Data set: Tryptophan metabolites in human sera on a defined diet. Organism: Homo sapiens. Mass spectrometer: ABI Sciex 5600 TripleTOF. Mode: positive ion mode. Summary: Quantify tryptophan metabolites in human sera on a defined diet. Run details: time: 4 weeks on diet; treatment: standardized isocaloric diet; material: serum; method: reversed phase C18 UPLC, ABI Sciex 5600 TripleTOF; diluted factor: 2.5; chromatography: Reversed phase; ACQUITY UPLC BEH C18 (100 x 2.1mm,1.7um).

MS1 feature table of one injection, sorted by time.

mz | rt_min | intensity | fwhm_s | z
185.005 | 3.80 | 1.5e2 | 39 | -
195.971 | 3.80 | 1.5e2 | 28 | -
271.293 | 3.80 | 1.5e2 | 11 | -
178.108 | 3.80 | 1.4e2 | 14 | -
158.170 | 3.80 | 1.4e2 | 18 | -
171.098 | 3.80 | 1.4e2 | 39 | -
108.090 | 3.80 | 1.3e2 | 16 | -
149.076 | 3.80 | 1.3e2 | 14 | -
116.983 | 3.80 | 1.3e2 | 23 | -
115.950 | 3.80 | 1.3e2 | 23 | -
97.962 | 3.80 | 1.3e2 | 37 | -
111.976 | 3.80 | 1.2e2 | 39 | -
174.095 | 3.80 | 1.2e2 | 18 | -
143.949 | 3.80 | 1.2e2 | 23 | -
169.112 | 3.80 | 1.2e2 | 28 | -
148.110 | 3.80 | 1.2e2 | 44 | -
290.917 | 3.80 | 1.2e2 | 14 | -
104.018 | 3.80 | 1.1e2 | 9 | -
144.081 | 3.80 | 1.1e2 | 16 | -
189.029 | 3.80 | 1.1e2 | 30 | -
387.873 | 3.80 | 1.0e2 | 16 | -
104.078 | 3.80 | 9.4e1 | 9 | -
202.973 | 3.80 | 9.2e1 | 39 | -
160.112 | 3.80 | 8.7e1 | 23 | -
125.072 | 3.80 | 8.5e1 | 53 | -
113.070 | 3.80 | 7.9e1 | 44 | -
132.015 | 3.80 | 7.9e1 | 12 | -
180.122 | 3.80 | 7.6e1 | 18 | -
180.085 | 3.80 | 7.6e1 | 14 | -
125.977 | 3.80 | 7.5e1 | 18 | -
227.163 | 3.80 | 7.3e1 | 28 | -
181.105 | 3.84 | 3.4e2 | 14 | -
163.092 | 3.84 | 2.0e2 | 18 | -
143.121 | 3.84 | 1.4e2 | 21 | -
125.107 | 3.84 | 1.2e2 | 18 | -
111.053 | 3.84 | 1.2e2 | 25 | -
279.193 | 3.84 | 1.1e2 | 32 | -
124.050 | 3.84 | 7.0e1 | 32 | -
227.964 | 3.87 | 7.2e1 | 9 | -
156.083 | 3.91 | 1.3e2 | 23 | -
